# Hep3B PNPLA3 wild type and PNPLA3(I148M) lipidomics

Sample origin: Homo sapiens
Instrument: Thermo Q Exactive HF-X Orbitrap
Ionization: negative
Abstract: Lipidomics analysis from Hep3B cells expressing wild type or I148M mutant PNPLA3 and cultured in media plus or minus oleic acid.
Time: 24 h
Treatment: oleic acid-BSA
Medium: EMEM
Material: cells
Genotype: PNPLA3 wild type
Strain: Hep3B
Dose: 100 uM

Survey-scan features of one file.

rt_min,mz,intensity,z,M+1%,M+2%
16.86,1117.624,5.4e4,-,-,-
16.86,834.620,4.3e4,-,-,-
16.86,764.586,4.2e4,-,-,-
16.89,650.868,3.9e4,-,-,-
16.91,786.625,3.3e5,1,64,19
16.91,741.653,1.1e5,1,51,-
16.91,809.640,8.3e4,1,53,-
16.91,708.608,7.2e4,-,-,-
16.91,752.642,5.5e4,-,-,-
16.92,728.643,4.8e4,-,-,-
16.94,764.606,4.5e4,-,-,-
16.95,1083.764,2.3e5,1,74,30
16.95,962.608,5.0e4,-,-,-
16.95,796.631,4.0e4,-,-,-
16.97,894.620,1.4e5,1,56,-
16.97,300.096,1.3e5,-,-,-
16.97,1194.810,1.3e5,1,74,31
16.97,873.702,5.6e4,-,-,-
16.97,782.611,4.5e4,-,-,-
16.97,1141.844,4.3e4,1,80,-
16.98,748.608,1.9e5,1,65,-
16.98,680.620,1.8e5,1,57,19
16.98,1057.749,7.1e4,1,70,43
16.98,723.626,4.1e4,-,-,-
16.98,275.076,3.9e4,-,-,-
17.00,706.636,3.2e5,1,49,11
17.00,774.624,2.5e5,1,48,13
17.00,843.593,1.7e5,-,-,-
17.00,696.610,4.3e4,-,-,-
17.00,897.681,4.1e4,-,-,-
17.02,368.962,6.3e4,-,-,-
17.02,825.632,4.0e4,-,-,-
17.03,840.622,4.9e4,-,-,-
17.05,874.634,3.8e5,1,64,-
17.05,954.698,9.5e4,1,42,-
17.05,1096.857,8.9e4,-,-,-
17.05,825.687,5.9e4,1,41,-
17.05,920.676,5.2e4,-,-,-
17.05,248.945,4.5e4,-,-,-
17.06,873.678,1.2e5,1,64,-
17.06,1687.391,5.3e4,-,-,-
17.08,810.682,3.1e5,1,47,19
17.08,848.656,1.4e5,-,-,-
17.08,992.664,1.3e5,1,51,-
17.08,970.667,9.1e4,1,55,-
17.08,1060.650,4.2e4,-,-,-
17.09,766.618,1.4e5,1,48,-
17.09,452.923,1.0e5,-,-,-
17.09,771.639,9.4e4,1,51,-
17.09,841.627,4.9e4,-,-,-
17.09,774.602,4.5e4,-,-,-
17.11,747.616,1.8e5,-,-,-
17.11,698.631,1.4e5,-,-,-
17.11,778.611,9.1e4,1,58,-
17.11,983.732,7.1e4,-,-,-
17.11,1411.904,6.5e4,1,81,-
17.11,1021.682,5.9e4,1,55,-
17.11,486.003,4.5e4,-,-,-
17.11,624.869,4.1e4,-,-,-
17.12,953.695,2.2e5,-,-,-
17.12,274.977,7.0e4,-,-,-
17.12,777.549,5.4e4,-,-,-
17.12,921.679,5.1e4,-,-,-
17.12,778.655,4.2e4,-,-,-
17.12,426.404,4.1e4,-,-,-
17.14,868.605,1.1e5,1,35,-
17.14,214.390,8.4e4,-,-,-
17.14,744.597,4.8e4,-,-,-
17.15,719.587,1.1e5,-,-,-
17.15,736.583,9.3e4,-,-,-
17.15,984.736,4.8e4,-,-,-
17.17,861.594,6.0e4,-,-,-
17.17,1007.897,4.0e4,-,-,-
17.18,848.695,6.3e4,-,-,-
17.20,1059.764,3.9e4,-,-,-
17.21,1009.748,3.3e5,1,57,23
17.23,781.608,8.0e4,-,-,-
17.23,696.607,7.1e4,1,71,-
17.23,723.625,6.1e4,-,-,-
17.23,956.658,3.9e4,-,-,-
17.24,888.671,3.0e5,1,60,39
17.24,685.506,7.2e4,-,-,-
17.26,668.621,2.6e5,1,54,-
17.26,736.612,2.0e5,1,49,-
17.26,741.569,4.1e4,-,-,-
17.27,820.645,1.1e5,-,-,-
17.27,872.638,9.8e4,-,-,-
17.27,1035.765,8.2e4,1,68,-
17.27,1132.644,6.6e4,-,-,-
17.27,242.176,4.6e4,-,-,-
17.29,918.617,1.0e5,1,63,-
17.29,811.582,9.1e4,-,-,-
17.29,974.674,5.6e4,-,-,-
17.29,1041.658,5.4e4,-,-,-
17.29,1267.615,5.2e4,-,-,-
17.29,985.637,5.2e4,-,-,-
17.29,982.673,4.4e4,-,-,-
17.29,867.081,4.1e4,-,-,-
17.30,694.633,2.2e5,1,45,-
17.30,510.497,1.0e5,-,-,-
17.30,859.769,1.0e5,-,-,-
17.30,943.653,9.5e4,1,76,-
17.30,713.538,5.2e4,-,-,-
17.30,742.631,3.9e4,-,-,-
17.30,860.141,3.9e4,-,-,-
17.32,815.604,1.6e5,-,-,-
17.32,876.644,1.2e5,1,53,-
17.32,1674.382,1.0e5,1,81,40
17.32,916.693,9.3e4,-,-,-
17.32,917.650,7.4e4,-,-,-
17.32,1058.640,6.6e4,-,-,-
17.32,1193.611,6.2e4,-,-,-
17.32,945.728,6.1e4,-,-,-
17.32,1261.596,5.1e4,-,-,-
17.32,859.241,4.0e4,-,-,-
17.33,989.650,1.6e5,-,-,-
17.33,849.662,1.5e5,-,-,-
17.33,896.676,1.4e5,-,-,-
17.33,973.670,1.1e5,-,-,-
17.33,1125.623,8.6e4,-,-,-
17.33,1012.647,6.0e4,-,-,-
17.33,1011.640,5.7e4,-,-,-
17.33,911.706,5.2e4,-,-,-
17.33,859.222,5.0e4,-,-,-
17.33,922.690,4.1e4,-,-,-
17.35,1063.654,2.1e5,1,71,23
17.35,769.570,1.2e5,-,-,-
17.35,1125.850,1.1e5,1,81,-
17.35,1029.868,1.1e5,1,37,-
17.35,1001.841,1.1e5,1,76,-
17.35,524.513,8.3e4,-,-,-
17.35,778.637,7.6e4,-,-,-
17.35,873.641,5.1e4,-,-,-
17.35,860.162,5.0e4,-,-,-
17.35,686.509,3.9e4,-,-,-
17.36,991.902,2.2e5,1,63,21
17.36,1059.889,1.7e5,1,69,-
17.36,677.545,1.3e5,1,43,-
17.36,1131.642,1.2e5,-,-,-
17.36,821.649,4.7e4,-,-,-
17.38,509.494,2.8e5,-,-,-
17.38,780.635,2.0e5,1,43,-
17.38,712.646,1.6e5,1,48,-
17.38,1057.637,1.0e5,-,-,-
17.38,897.680,9.2e4,1,29,-
17.38,990.653,8.4e4,-,-,-
17.38,812.585,4.6e4,-,-,-
17.38,1008.897,4.2e4,-,-,-
17.38,788.617,4.2e4,-,-,-
17.39,1208.825,2.6e5,1,73,39
17.39,770.574,6.8e4,-,-,-
17.41,664.625,2.8e5,1,55,13
17.41,732.613,1.4e5,1,51,-
17.41,862.655,5.0e4,-,-,-
17.41,359.071,4.7e4,-,-,-
17.41,986.758,4.7e4,-,-,-
17.41,1079.628,4.6e4,-,-,-
17.42,634.615,2.7e5,1,42,-
17.42,697.610,2.4e5,1,57,20
17.42,794.597,1.4e5,1,67,23
17.42,485.000,1.4e5,-,-,-
17.42,1199.629,6.9e4,1,82,-
17.42,1126.627,5.8e4,-,-,-
17.42,850.669,4.4e4,-,-,-
17.42,1042.663,4.1e4,-,-,-
17.42,594.592,4.0e4,-,-,-
17.44,826.633,1.7e5,1,47,-
17.44,757.647,5.4e4,1,42,-
17.45,668.621,1.2e5,1,45,-
17.45,710.627,9.8e4,-,-,-
17.45,778.616,9.7e4,-,-,-
17.45,711.634,8.8e4,-,-,-
17.45,736.611,7.4e4,-,-,-
17.45,876.683,6.1e4,-,-,-
17.45,387.102,3.9e4,-,-,-
17.48,1378.108,1.2e5,1,87,39
17.51,662.610,5.9e4,-,-,-
17.51,1290.152,5.2e4,1,89,-
17.54,694.635,7.8e4,-,-,-
17.54,248.945,4.2e4,-,-,-
17.54,764.605,4.0e4,1,59,-
17.55,870.705,1.1e5,-,-,-
17.57,938.688,4.4e4,1,71,-
17.58,248.973,2.1e5,-,-,-
17.58,792.619,4.7e4,-,-,-
17.60,720.590,4.5e4,-,-,-
17.63,706.636,3.3e5,1,49,13
17.63,774.623,2.3e5,1,56,21
17.63,866.665,1.3e5,1,57,-
17.63,814.636,8.9e4,1,72,21
17.63,696.607,4.0e4,-,-,-
17.64,852.649,1.2e5,1,56,-
17.64,762.598,1.2e5,-,-,-
17.64,723.626,3.9e4,-,-,-
17.66,758.608,7.3e4,1,35,-
17.67,784.623,1.1e5,1,52,-
17.69,710.623,2.4e5,1,56,35
17.69,834.629,1.6e5,1,51,20
17.69,737.641,1.5e5,1,50,-
17.69,674.646,8.7e4,1,40,-
17.69,1006.785,4.2e4,1,63,-
17.72,652.626,3.6e5,1,47,12
17.72,720.614,2.7e5,1,41,-
17.72,642.598,4.1e4,-,-,-
17.74,762.627,2.7e5,1,59,-
17.74,1085.779,6.2e4,1,66,38
17.74,766.602,5.0e4,1,50,-
17.74,1141.844,4.1e4,-,-,-
17.77,682.637,1.5e5,1,37,-
17.77,750.624,1.1e5,1,47,-
17.79,985.748,6.0e4,-,-,-
17.82,786.638,7.2e4,1,54,-
17.85,1105.768,9.8e4,1,69,-
17.85,234.929,9.8e4,-,-,-
17.87,203.941,5.0e4,-,-,-
17.88,523.510,2.2e5,-,-,-
17.88,854.664,1.8e5,1,57,-
17.88,668.612,6.4e4,-,-,-
17.88,206.942,5.9e4,-,-,-
17.88,656.886,5.8e4,-,-,-
17.88,312.172,4.9e4,-,-,-
17.89,747.630,2.6e5,-,-,-
17.89,204.940,1.4e5,-,-,-
17.89,780.673,1.4e5,1,53,-
17.89,1344.271,1.0e5,1,62,-
17.89,514.893,8.2e4,-,-,-
17.89,588.898,7.7e4,-,-,-
17.89,694.980,7.5e4,-,-,-
17.89,694.307,6.2e4,-,-,-
17.89,728.557,5.7e4,-,-,-
17.89,689.333,5.5e4,-,-,-
17.89,226.911,5.3e4,-,-,-
17.89,314.112,5.1e4,-,-,-
17.89,700.001,4.8e4,-,-,-
17.89,624.868,4.5e4,-,-,-
17.89,1008.901,3.9e4,-,-,-
17.91,873.708,3.5e5,1,64,17
17.91,236.930,1.5e5,-,-,-
17.91,214.391,1.3e5,-,-,-
17.91,230.931,9.8e4,-,-,-
17.91,1334.244,8.8e4,1,79,-
17.91,792.618,6.5e4,-,-,-
17.91,531.409,4.6e4,-,-,-
17.92,884.720,3.0e5,-,-,-
17.92,202.939,8.2e4,-,-,-
17.92,952.709,5.8e4,-,-,-
17.92,720.590,4.8e4,-,-,-
17.94,1393.917,7.2e4,-,-,-
17.94,242.995,5.1e4,-,-,-
17.94,941.696,4.2e4,1,47,-
18.00,722.666,4.2e4,-,-,-
18.03,843.593,1.9e5,1,61,-
18.05,802.633,6.1e4,1,47,-
18.05,748.617,4.2e4,-,-,-
18.08,896.636,7.5e4,1,60,-
18.09,720.652,1.5e5,1,60,-
18.09,788.639,1.1e5,1,67,-
18.13,708.652,1.9e5,-,-,-
18.13,776.639,1.3e5,-,-,-
18.13,1343.902,1.1e5,1,88,40
18.13,763.604,8.9e4,1,29,-
18.13,1039.903,4.3e4,1,105,-
18.14,845.599,5.3e4,-,-,-
18.17,734.629,6.6e4,-,-,-
18.19,696.652,2.0e5,1,57,11
18.19,764.640,1.5e5,1,39,-
18.19,666.641,1.0e5,1,36,-
18.22,1391.899,7.4e4,1,87,-
18.22,684.456,4.8e4,2,59,-
18.25,1420.935,8.4e4,-,-,-
18.25,816.649,5.1e4,-,-,-
18.31,1417.914,1.6e5,1,88,-
18.31,697.464,7.0e4,2,68,-
18.31,1485.901,4.9e4,1,84,-
18.31,721.587,4.0e4,-,-,-
18.33,776.639,3.4e5,1,59,20
18.33,1446.951,1.4e5,-,-,-
18.33,698.624,5.9e4,1,58,60
18.33,822.630,4.3e4,-,-,-
18.34,823.625,4.0e4,1,61,-
18.37,696.652,1.8e5,1,49,-
18.39,1445.946,1.6e5,-,-,-
18.39,764.640,9.0e4,-,-,-
18.43,706.673,8.5e4,1,46,-
18.43,1065.810,8.2e4,1,64,25
18.43,710.472,7.4e4,2,86,-
18.43,1511.917,6.5e4,1,102,51
18.45,1443.931,1.7e5,1,90,-
18.45,942.718,8.7e4,1,60,-
18.47,887.723,2.8e5,1,64,-
18.47,248.972,1.9e5,-,-,-
18.47,1383.933,1.1e5,1,83,42
18.47,629.443,5.0e4,-,-,-
18.48,1039.796,2.5e5,1,74,30
18.48,1007.897,4.3e4,-,-,-
18.49,248.948,4.0e4,-,-,-
18.51,820.741,8.7e4,1,62,-
18.51,889.729,5.3e4,-,-,-
18.51,249.035,4.9e4,-,-,-
18.51,727.601,4.6e4,1,60,-
18.51,818.725,4.1e4,-,-,-
18.52,1013.779,6.6e4,1,62,-
18.52,248.890,5.4e4,-,-,-
18.52,723.480,4.0e4,2,121,-
18.54,248.972,2.0e5,-,-,-
18.54,1469.946,1.1e5,1,93,-
18.54,846.756,5.2e4,1,68,-
18.55,848.675,5.3e4,-,-,-
18.55,504.937,4.7e4,-,-,-
18.57,537.525,2.5e5,-,-,-
18.58,1409.950,1.7e5,1,80,38
18.58,248.945,5.9e4,-,-,-
18.58,874.693,4.9e4,1,61,-
18.60,748.646,2.2e5,1,47,-
18.60,1345.917,6.9e4,1,88,-
18.62,917.706,6.4e4,1,36,-
18.63,538.529,9.7e4,-,-,-
18.63,890.686,7.4e4,-,-,-
18.64,1393.915,8.0e4,1,86,-
18.66,916.702,1.2e5,-,-,-
18.66,1435.968,9.9e4,1,75,-
18.66,712.638,5.9e4,-,-,-
18.67,859.589,3.3e5,-,-,-
18.67,790.655,2.6e5,1,49,20
18.67,1497.976,5.1e4,1,72,-
18.69,248.972,1.8e5,-,-,-
18.70,839.619,1.1e5,-,-,-
18.70,1437.970,4.8e4,-,-,-
18.72,1419.930,3.0e5,1,88,-
18.72,742.632,5.3e4,-,-,-
18.72,595.568,4.5e4,-,-,-
18.73,698.471,9.5e4,2,82,-
18.73,1487.918,9.0e4,1,95,51
18.73,1011.812,6.1e4,1,86,-
18.76,1555.905,5.3e4,1,109,56
18.78,795.636,5.1e4,-,-,-
18.78,891.690,3.9e4,-,-,-
18.79,248.972,1.8e5,-,-,-
18.79,711.480,1.2e5,2,94,-
18.81,846.756,1.5e5,1,58,-
18.81,820.740,7.6e4,1,68,-
18.81,1649.907,5.0e4,1,63,47
18.82,1474.981,1.9e5,-,-,-
18.82,1513.933,1.1e5,1,95,53
18.82,1581.920,9.8e4,1,72,34
18.82,473.282,9.1e4,-,-,-
18.84,834.756,1.6e5,1,39,-
18.84,248.886,4.5e4,-,-,-
18.85,841.627,4.4e4,-,-,-
18.87,736.585,1.2e5,1,73,-
18.87,856.680,4.5e4,-,-,-
18.88,860.591,2.2e5,1,37,-
18.90,1385.949,9.7e4,1,105,44
18.90,1539.948,9.0e4,1,92,58
18.90,840.622,7.2e4,-,-,-
18.91,1471.962,2.9e5,1,88,78
18.91,474.286,4.2e4,-,-,-
18.92,1607.935,5.3e4,1,84,73
18.92,716.617,4.5e4,-,-,-
18.92,741.569,4.3e4,1,60,-
18.94,724.487,7.9e4,2,106,-
18.95,214.389,6.2e4,-,-,-
18.95,1433.945,4.7e4,-,-,-
18.97,1411.964,2.6e5,1,91,43
18.97,552.544,9.5e4,-,-,-
18.98,762.601,1.8e5,-,-,-
18.98,967.845,4.3e4,1,55,-
19.00,1497.973,4.2e4,-,-,-
19.01,1476.997,1.9e5,-,-,-
19.06,551.541,2.0e5,-,-,-
19.07,248.972,2.2e5,-,-,-
19.07,1437.981,2.0e5,1,88,43
19.09,1373.948,2.5e5,1,77,34
19.09,1396.933,4.0e4,-,-,-
19.10,1421.946,2.1e5,1,98,-
19.12,248.972,2.2e5,-,-,-
19.12,820.741,1.2e5,1,56,-
19.12,846.756,1.1e5,1,83,-
19.12,699.479,1.1e5,2,52,-
19.12,822.754,8.9e4,1,77,-
19.12,1489.935,7.1e4,1,92,40
19.15,916.758,8.4e4,1,53,-
19.15,486.423,4.3e4,-,-,-
19.18,1651.923,4.8e4,1,75,48
19.18,1557.922,4.5e4,-,-,-
19.19,712.487,1.4e5,2,82,-
19.19,1515.948,1.4e5,1,87,49
19.19,1583.935,7.6e4,1,108,43
19.19,727.648,5.4e4,-,-,-
19.19,559.440,5.2e4,-,-,-
19.19,426.404,4.6e4,-,-,-
19.19,525.471,4.1e4,-,-,-
19.19,1509.930,3.9e4,1,103,-
19.20,294.179,6.2e4,-,-,-
19.20,597.546,5.8e4,-,-,-
19.20,290.866,4.4e4,-,-,-
19.20,265.148,4.2e4,-,-,-
19.22,299.919,3.2e5,-,-,-
19.22,499.435,3.2e5,1,40,-
19.22,735.582,2.2e5,-,-,-
